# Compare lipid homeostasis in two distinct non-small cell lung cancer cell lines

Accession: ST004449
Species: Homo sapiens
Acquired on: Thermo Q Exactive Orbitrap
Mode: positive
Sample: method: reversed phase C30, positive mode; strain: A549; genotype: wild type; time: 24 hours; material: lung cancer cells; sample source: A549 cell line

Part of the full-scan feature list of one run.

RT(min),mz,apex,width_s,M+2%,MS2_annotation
1.03,746.6784,1.5e7,2,13,
1.03,730.6835,7.1e6,2,-,
1.03,253.2390,1.8e6,3,8,
1.03,406.2805,1.5e6,2,-,
1.03,744.6620,1.5e6,2,-,
1.75,284.2067,2.2e6,9,-,
1.78,661.4602,1.5e6,5,-,
1.79,701.6195,9.2e6,8,-,
1.79,681.6509,5.6e6,8,11,C42H85N2O4+
1.79,226.1801,5.5e6,11,-,
1.79,746.6779,4.2e6,8,13,
1.79,266.1726,3.0e6,7,-,
1.79,675.4761,1.7e6,5,-,
1.79,631.4500,1.6e6,5,-,
1.79,646.4551,1.5e6,5,-,
1.79,602.4290,1.5e6,4,-,
1.79,704.4961,1.5e6,5,-,
1.79,733.5181,1.5e6,4,-,
1.79,458.3324,1.4e6,8,-,
1.79,660.4697,1.4e6,5,-,
1.79,516.3742,1.3e6,8,-,
1.79,689.4922,1.3e6,5,-,
1.79,777.5445,1.3e6,5,-,
1.81,244.1907,2.1e6,11,-,C13H26NO3+
1.85,723.6016,6.3e6,8,12,
1.87,228.1958,4.1e6,12,-,C13H26NO2+
1.87,703.6295,2.5e6,8,9,
1.87,432.2382,1.5e6,11,-,
1.92,345.0870,1.4e6,23,-,
1.93,279.0934,2.0e7,9,2,
2.00,360.1805,1.4e7,6,3,
2.00,346.1649,1.9e6,6,-,
2.00,315.1226,1.8e6,11,-,
2.06,304.2998,2.9e6,20,-,C21H38N [M]+
2.06,406.2800,1.5e6,14,-,
2.17,388.2118,3.2e6,9,4,
2.17,230.2478,1.7e6,8,-,
2.25,429.2821,1.4e6,7,-,
2.29,332.3311,1.8e6,15,3,C23H42N [M]+
3.41,307.3338,1.4e6,17,2,
4.54,682.3641,3.1e6,79,9,
4.74,496.3403,2.3e6,25,5,LPC 16:0; C24H50NO7P [M+H]+
5.58,360.3110,7.6e6,43,-,
5.58,315.2531,2.6e6,44,-,Dibutyl sebacate; C18H34O4 [M+H]+
5.60,361.3137,1.7e6,43,-,
8.21,524.3717,2.5e6,28,-,LPC 18:0; C26H54NO7P [M+H]+
9.26,431.3844,7.3e6,38,4,
10.31,432.3876,1.7e6,33,-,
10.32,431.3843,6.1e6,34,-,
11.83,436.3419,1.2e7,22,4,
11.98,391.2840,5.2e6,22,-,
12.06,416.3732,2.3e7,21,4,
12.06,371.3152,5.4e6,21,-,Di(2-ethylhexyl) adipate; C22H42O4 [M+H]+
12.06,402.3575,1.7e6,20,3,
12.21,372.3186,1.3e6,21,-,
12.29,762.6712,1.6e6,132,-,
12.41,381.2971,2.9e6,21,-,
12.56,746.6765,5.7e7,17,14,
12.56,732.6610,4.2e6,19,14,
12.56,760.6926,2.4e6,17,-,
12.56,683.6099,1.3e6,16,-,
12.60,701.6186,6.7e7,17,13,
12.62,723.6005,1.8e6,17,-,
12.71,681.6504,4.6e7,17,-,C42H85N2O4+
12.72,683.6562,5.5e6,17,3,
13.57,732.6611,7.8e6,85,14,
13.65,701.6188,1.5e8,74,13,
13.65,746.6767,1.2e8,84,14,
13.65,682.6535,5.3e7,73,-,
13.65,665.5946,2.9e6,74,-,
13.71,681.6506,1.1e8,73,-,C42H85N2O4+
13.71,760.6929,5.0e6,132,-,
13.71,684.6593,2.3e6,70,-,
13.73,726.7090,2.3e6,64,-,
14.05,729.6498,2.7e6,10,15,
14.08,811.7031,2.2e6,65,-,
14.08,791.7347,1.6e6,48,15,
14.11,761.6959,2.7e6,120,-,
14.19,723.6006,6.7e6,59,13,
14.19,745.6580,3.8e6,19,-,
14.25,338.3414,2.8e6,16,-,
14.53,744.6621,2.1e6,100,-,
14.63,729.6503,7.5e6,35,-,
14.63,774.7082,6.9e6,38,16,
14.70,709.6814,2.7e6,35,15,C44H89N2O4+
14.82,464.3735,4.0e6,109,-,
14.82,419.3154,1.9e6,117,-,C26H43O4+
15.56,472.4361,1.8e6,10,5,
15.78,406.2797,2.9e6,306,-,C20H40NO7+
15.79,366.3729,1.6e6,50,-,C24H48NO+
15.80,613.2718,1.3e6,10,-,
15.86,702.6493,2.3e7,8,14,
15.86,657.5932,2.0e7,9,11,C42H77N2O3+
15.88,639.5811,1.3e6,8,14,
15.92,637.6243,8.1e6,7,11,C40H81N2O3+
15.92,675.5441,5.3e6,10,11,SM 32:1;O2; C37H75N2O6P [M+H]+
16.04,678.5073,2.3e6,10,20,PC 28:0; C36H72NO8P [M+H]+
16.15,702.6496,6.2e7,18,13,
16.15,701.5621,8.7e6,9,12,
16.15,688.6351,5.0e6,21,13,
